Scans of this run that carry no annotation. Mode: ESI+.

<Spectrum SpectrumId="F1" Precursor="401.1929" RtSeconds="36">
<mz_values>121.064 138.093 246.099 138.057 168.067 122.069 93.071 127.040 224.959 149.056 91.050</mz_values>
<intensity_values>999 535 162 151 118 94 45 28 27 23 23</intensity_values>
</Spectrum>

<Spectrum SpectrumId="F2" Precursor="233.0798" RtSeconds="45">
<mz_values>233.077 84.959 143.997 113.963 125.988 190.964 189.009 208.968 163.027 207.018 179.069 180.983 159.031 162.967 205.035 177.044 144.961 128.985 111.958 158.059 197.118 216.122 105.017 129.100 137.060 132.019 221.006 174.057 214.986 215.128 147.013 147.039 176.071 193.006 112.038 160.038</mz_values>
<intensity_values>999 662 379 326 302 280 214 192 179 166 163 163 160 160 158 155 152 150 134 131 128 123 118 118 118 115 115 107 104 104 102 102 102 102 99 99</intensity_values>
</Spectrum>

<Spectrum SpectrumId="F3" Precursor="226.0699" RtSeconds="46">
<mz_values>149.060 105.033 167.072 99.043 93.074 148.039 167.107 132.964 149.005 113.037 205.018 84.958 177.055 187.140 119.049 121.032 168.936 128.977 123.045 142.968 152.961 161.132 179.003 136.038 159.967 164.072 166.963 121.062 151.197 151.170</mz_values>
<intensity_values>999 490 180 154 91 91 89 84 84 80 76 74 74 74 65 65 65 61 59 59 59 59 59 53 53 53 51 42 34 28</intensity_values>
</Spectrum>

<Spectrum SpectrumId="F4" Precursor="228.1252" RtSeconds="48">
<mz_values>149.060 105.034 167.068 177.051 115.038 95.049 165.058 182.119 193.132 211.092 213.130 143.079 77.042 148.034 150.062 157.972 89.057 133.033 78.043 87.050 106.040 124.049 212.097 113.038 181.040 84.962 188.969 84.080 128.948 155.008 228.122 84.041 99.044 130.969 162.006 210.091</mz_values>
<intensity_values>999 271 164 75 68 61 56 55 48 48 45 44 40 40 40 38 37 37 36 36 36 36 36 35 35 34 34 33 33 33 33 32 32 31 31 31</intensity_values>
</Spectrum>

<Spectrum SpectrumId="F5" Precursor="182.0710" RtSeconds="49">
<mz_values>159.970 182.069 113.965 97.967 141.962 131.975 84.960 139.956 157.972 173.145 112.090 152.024 160.011 96.939 124.050 154.060 142.954 148.038 111.947 117.935 135.054 163.075 132.978 154.967 136.042 167.044 89.931 114.962 129.954 95.051 118.943 156.079 136.114 162.966 151.020 107.950</mz_values>
<intensity_values>999 331 312 261 255 254 202 132 127 98 85 83 81 79 74 74 72 72 70 70 70 70 68 68 66 64 62 62 61 59 59 59 57 55 53 51</intensity_values>
</Spectrum>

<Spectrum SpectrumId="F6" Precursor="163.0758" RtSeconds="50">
<mz_values>163.078 105.034 84.961 101.061 137.025 135.050 102.969 148.111 128.987 85.064 100.990 84.938 104.944 118.982 120.940 83.051 143.997 141.023 116.928 98.059</mz_values>
<intensity_values>999 953 800 127 127 118 115 109 104 101 101 92 83 83 81 75 69 63 55 43</intensity_values>
</Spectrum>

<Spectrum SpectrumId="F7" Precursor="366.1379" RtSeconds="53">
<mz_values>366.142 126.058 170.065 258.118 247.109 332.113 243.106 182.060 250.033 189.079 151.079 163.021 97.988 142.999 311.162 128.059 174.015 124.988 130.068 256.083 333.120 123.160 180.103 79.051 201.111 229.105 115.007 186.094 341.165 127.039 138.056 130.052 145.989 154.064 230.086 151.052</mz_values>
<intensity_values>999 675 647 592 518 509 500 490 490 481 472 472 416 398 379 361 352 333 333 333 333 324 324 315 315 315 296 296 296 287 287 268 268 268 268 250</intensity_values>
</Spectrum>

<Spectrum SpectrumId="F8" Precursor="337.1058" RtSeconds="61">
<mz_values>337.106 166.086 120.082 243.956 84.957 88.020 314.027 100.022 146.941 174.016 126.024 139.111 152.063 294.048 311.193 179.900 217.864 105.956 128.980 189.989 222.985 250.038 149.990 203.065 231.069 159.080 197.014 264.030 167.094 314.140 113.987 219.963 146.025 247.043 335.217 172.946</mz_values>
<intensity_values>999 137 74 25 22 21 21 20 20 20 20 20 19 19 19 18 18 17 17 17 17 17 16 16 15 15 15 15 14 14 13 13 13 13 12 11</intensity_values>
</Spectrum>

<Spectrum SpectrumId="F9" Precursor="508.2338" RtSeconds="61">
<mz_values>166.086 120.081 167.089 131.050 105.034 163.079 121.080 204.082 257.075 436.064 101.058 260.046 183.981 106.035 131.103 107.046 133.075 139.997 317.988 102.055 187.027 198.033 253.088 122.087 197.012 225.948 120.046 159.034 318.028</mz_values>
<intensity_values>999 750 122 101 87 87 54 43 40 30 30 30 29 28 28 27 27 26 26 25 25 25 25 24 24 24 23 22 22</intensity_values>
</Spectrum>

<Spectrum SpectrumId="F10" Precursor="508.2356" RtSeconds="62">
<mz_values>166.086 120.081 163.076 121.083 121.049 420.142 149.061 309.086 107.049 339.112 108.056 186.090 131.048 167.086 198.055 341.109 408.083 185.037 300.016 422.061 134.100 505.230 214.014</mz_values>
<intensity_values>999 928 232 137 46 42 41 41 40 35 34 34 32 30 29 28 26 23 23 23 22 22 21</intensity_values>
</Spectrum>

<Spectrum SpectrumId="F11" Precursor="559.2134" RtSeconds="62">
<mz_values>358.116 376.123 179.033 196.063 151.039 359.121 316.103 394.133 178.047 150.053 126.055 120.080 256.085 166.085 377.130 122.062 152.072 181.039 214.076 134.060 334.112 136.039 168.064 238.070 340.104 194.079 109.028 124.077 220.064 391.106 123.048 144.064 298.094 377.092 94.024 123.011</mz_values>
<intensity_values>999 758 399 276 199 194 147 143 136 123 81 79 77 74 65 63 60 60 59 57 56 55 54 52 52 51 51 51 51 48 45 43 40 40 39 39</intensity_values>
</Spectrum>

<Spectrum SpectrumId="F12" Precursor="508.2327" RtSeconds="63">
<mz_values>120.081 166.086 167.088 163.074 149.056 131.056 119.092 259.128 250.190 164.079 359.124 148.083 127.923 175.121 106.066 144.058 149.014 103.052 325.984 366.126 136.013 195.037 121.084</mz_values>
<intensity_values>999 705 177 59 55 42 40 40 40 37 36 35 32 28 28 25 25 24 24 24 23 23 22</intensity_values>
</Spectrum>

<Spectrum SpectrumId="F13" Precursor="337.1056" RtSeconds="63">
<mz_values>337.106 120.081 166.087 330.716 81.875 86.972 253.021 114.092 168.095 170.914 199.062 320.093 274.994 113.059 181.998 240.062 245.031 107.049 294.071 311.941 335.154 312.074 321.279 293.047 317.172 138.053 158.064 247.952 131.048 239.141 204.017 250.928 109.031 137.051</mz_values>
<intensity_values>999 125 115 28 21 20 20 19 19 19 17 17 15 15 15 15 15 14 14 14 14 13 13 13 13 12 12 11 10 10 9 9 8 8</intensity_values>
</Spectrum>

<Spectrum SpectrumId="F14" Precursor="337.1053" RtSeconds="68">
<mz_values>337.106 120.082 166.091 144.068 287.077 208.081 315.060 208.880 299.073 177.014 270.034 167.091 174.072 121.066 146.123 100.019 138.045 219.870 200.931 258.104 277.709 188.070 124.990 174.989 197.012 89.964 116.066 204.040 130.061 214.076 218.124 151.070 222.042 248.883 268.056</mz_values>
<intensity_values>999 123 102 69 44 38 38 37 34 33 30 28 27 25 25 24 23 22 21 21 21 20 19 19 19 19 19 19 18 18 16 16 16 15 13</intensity_values>
</Spectrum>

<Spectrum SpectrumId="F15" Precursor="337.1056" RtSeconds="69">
<mz_values>337.104 166.089 120.080 112.074 257.244 303.033 107.848 131.979 162.802 165.027 193.022 106.037 291.001 84.958 164.053 227.129 238.928 135.031 178.047 222.046 268.959 186.993 161.889 236.878 235.094 145.978 335.162 208.043 265.019 152.996 293.896 335.394 335.339</mz_values>
<intensity_values>999 296 119 40 34 32 31 31 31 31 31 30 30 29 29 29 29 29 29 27 27 26 25 25 23 21 21 19 16 15 15 15 11</intensity_values>
</Spectrum>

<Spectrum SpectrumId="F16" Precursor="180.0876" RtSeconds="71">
<mz_values>180.089 150.060 118.941 139.959 157.980 135.066 84.960 106.992 150.033 136.036 142.937 152.997 159.015 137.059 135.032 110.032</mz_values>
<intensity_values>999 221 217 203 159 134 130 127 127 123 116 109 109 105 94 58</intensity_values>
</Spectrum>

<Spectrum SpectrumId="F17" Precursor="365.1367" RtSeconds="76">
<mz_values>365.139 157.084 230.079 202.087 184.048 144.082 268.079 276.084 161.013 229.099 303.245 109.029 238.070 129.070 202.131 219.062 215.981 118.061 130.979 143.074 156.084 201.100 214.104 233.166 305.989 259.157 165.005 263.058 273.113 309.138 310.218 336.158 192.906 201.074 203.084 245.076</mz_values>
<intensity_values>999 104 80 79 70 67 60 55 53 53 52 49 49 48 48 48 47 46 46 46 46 46 46 44 44 43 42 42 42 42 42 42 38 38 38 37</intensity_values>
</Spectrum>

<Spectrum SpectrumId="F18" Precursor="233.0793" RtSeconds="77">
<mz_values>233.079 84.960 144.959 132.100 162.970 183.015 190.966 125.986 146.998 208.979 86.094 113.966 116.962 143.999 153.095 204.052 133.997 130.984 215.090 116.080 160.987 187.149 197.118 101.051 128.103 174.963 191.008 192.999 218.071 127.053 216.987 101.069 113.093 117.964 157.979 124.990</mz_values>
<intensity_values>999 209 164 122 96 92 81 69 65 62 57 55 54 54 52 51 47 46 45 44 44 43 43 41 41 41 41 41 41 40 40 39 37 37 37 36</intensity_values>
</Spectrum>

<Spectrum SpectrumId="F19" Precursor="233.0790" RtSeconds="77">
<mz_values>233.081 84.959 162.967 193.002 125.988 143.993 208.975 144.960 190.964 174.991 162.053 116.964 157.970 165.007 101.000 146.962 166.180 141.023 176.985 100.970 136.951 163.006 88.928 145.017 208.941 118.942 90.056 120.979 171.111 192.032 191.019 135.000 206.970 210.052 161.125 215.141</mz_values>
<intensity_values>999 257 180 164 135 134 134 121 97 94 81 80 76 75 73 70 70 65 64 56 56 54 53 53 53 51 49 49 49 49 48 46 46 46 45 43</intensity_values>
</Spectrum>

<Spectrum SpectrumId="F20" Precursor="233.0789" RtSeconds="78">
<mz_values>233.079 84.959 162.970 190.969 146.999 102.969 125.984 174.993 86.098 187.143 136.956 144.970 139.073 160.993 116.962 105.037 163.024 197.013 145.022 100.967 177.046 186.974 147.995 149.958 162.007 204.055 192.999 208.928 93.018 107.066 143.990 211.015 180.985 89.940 201.030 119.007</mz_values>
<intensity_values>999 417 371 188 167 150 110 101 98 86 79 77 76 74 73 71 71 67 64 63 63 63 61 61 61 60 58 58 57 57 57 57 52 51 51 49</intensity_values>
</Spectrum>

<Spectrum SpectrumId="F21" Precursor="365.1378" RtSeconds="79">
<mz_values>365.135 184.080 182.984 120.081 317.112 100.077 85.028 128.893 191.082 230.080 292.077 309.067 151.038 154.067 202.088 231.083 257.066 353.142 85.100 280.104 297.027 167.005 350.055 258.953 98.979 106.036 205.064 332.112 339.224 329.101 123.040 190.092 193.071 220.905 314.104 327.232</mz_values>
<intensity_values>999 255 158 155 155 152 136 129 123 123 123 120 116 116 116 116 116 116 113 113 113 107 107 103 100 100 100 97 97 91 87 87 87 87 87 84</intensity_values>
</Spectrum>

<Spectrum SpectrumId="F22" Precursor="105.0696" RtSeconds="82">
<mz_values>105.071 77.038 79.051 103.055 78.044</mz_values>
<intensity_values>999 116 103 49 43</intensity_values>
</Spectrum>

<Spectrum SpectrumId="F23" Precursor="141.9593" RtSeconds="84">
<mz_values>84.960 113.963 102.045 97.069 90.953 97.103 107.948 102.971 99.950 88.930 125.062 125.100 123.045 124.075 95.015 95.084 78.035 114.960 113.929 124.042 83.083</mz_values>
<intensity_values>999 266 157 151 142 130 124 121 118 112 106 103 100 98 95 95 92 80 62 53 47</intensity_values>
</Spectrum>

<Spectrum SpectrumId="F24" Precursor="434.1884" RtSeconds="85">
<mz_values>434.191 105.071 122.094 148.062 201.069 323.160 169.096 127.089 96.043 112.111 99.056 432.666 129.103 126.058 219.043 343.071 368.238 161.076 227.158 423.983 152.009 219.106 230.909 416.172 99.091 247.104 406.209 217.123 323.993 194.939 236.059 367.097 235.091 155.117 214.101 226.862</mz_values>
<intensity_values>999 349 302 147 146 129 102 101 98 87 69 69 62 60 60 59 59 57 57 54 52 52 52 52 49 49 48 46 46 45 45 45 44 43 43 43</intensity_values>
</Spectrum>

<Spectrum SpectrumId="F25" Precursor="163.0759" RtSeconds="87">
<mz_values>84.960 105.034 163.077 116.970 102.049 127.054 88.953 106.945 81.033 102.971 97.100 96.941 126.989 130.049 145.017 118.944 87.077</mz_values>
<intensity_values>999 706 517 215 112 89 85 82 75 75 73 66 66 66 66 55 34</intensity_values>
</Spectrum>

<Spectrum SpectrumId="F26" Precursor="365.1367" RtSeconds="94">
<mz_values>365.139 348.142 273.042 183.018 122.093 177.016 275.095 293.093 219.057 243.095 180.931 233.077 257.281 128.986 243.136 144.041 186.984 202.867 156.999 84.962 333.114 265.056 237.070 113.037 147.033 207.014 132.044 180.005 203.054 211.052 325.076 179.057 207.055 247.044 171.073 191.055</mz_values>
<intensity_values>999 133 110 105 99 99 99 99 96 96 89 89 89 87 87 85 85 85 82 80 80 78 76 71 71 71 69 69 69 69 69 66 64 64 62 60</intensity_values>
</Spectrum>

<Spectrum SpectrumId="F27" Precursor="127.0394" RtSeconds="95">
<mz_values>127.041 84.958 97.025 109.024 109.014 85.064 99.001 82.064 85.026 101.019 103.969 84.912</mz_values>
<intensity_values>999 619 207 171 143 104 104 92 90 84 70 62</intensity_values>
</Spectrum>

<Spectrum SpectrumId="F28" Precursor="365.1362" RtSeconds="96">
<mz_values>365.133 83.056 112.992 267.070 161.012 345.128 130.024 211.023 233.105 166.017 317.050 122.096 120.083 158.016 151.037 162.877 274.093 195.109 215.031 318.147 130.979 293.099 179.019 191.061 149.011 207.119 235.105 247.087 248.033 261.159 266.843 165.009 209.035 108.025 243.095 247.047</mz_values>
<intensity_values>999 165 113 109 105 98 92 90 90 88 84 82 79 79 77 77 75 73 73 73 69 69 67 67 65 65 65 63 63 63 63 61 61 59 59 59</intensity_values>
</Spectrum>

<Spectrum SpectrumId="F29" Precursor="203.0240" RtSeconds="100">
<mz_values>84.959 118.943 131.974 136.954 141.956 105.034 162.064 165.044 158.021 113.962 127.041 144.099 145.025 156.146 120.981 91.052 125.986 131.954 141.938 161.015 163.029 157.015 154.963 101.009 168.105 203.026 193.034 90.948 172.992 132.981 149.043 185.121 187.140 143.001 159.969 88.927</mz_values>
<intensity_values>999 730 259 252 215 184 184 177 170 157 157 150 150 140 130 126 126 123 123 123 123 119 116 112 112 112 106 99 85 82 82 78 78 75 75 72</intensity_values>
</Spectrum>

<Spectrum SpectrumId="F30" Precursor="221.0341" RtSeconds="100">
<mz_values>84.960 221.031 118.943 174.997 77.038 165.007 162.973 172.069 203.020 138.998 176.073 188.100 211.014 167.017 196.031 94.068 203.093 154.965 160.113 165.046 196.006 146.999 173.960 193.037 145.016 148.996 92.045 120.978 134.930 159.943 184.089 119.067 163.029 157.998 175.022 129.022</mz_values>
<intensity_values>999 271 158 144 132 120 110 104 90 86 86 80 80 78 78 74 74 72 72 72 72 68 68 68 66 66 64 64 64 64 64 60 60 56 56 54</intensity_values>
</Spectrum>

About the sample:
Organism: Homo sapiens
Acquired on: maXis
Clinical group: rotavirus vaccine non-responder
Treatment: antibiotic use: <6 months
Material: stool
Extract: 90% ethanol
Cesarean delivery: No
Project: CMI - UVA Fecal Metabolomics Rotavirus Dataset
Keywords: CMI, GNPS, Fecal, Metabolomics
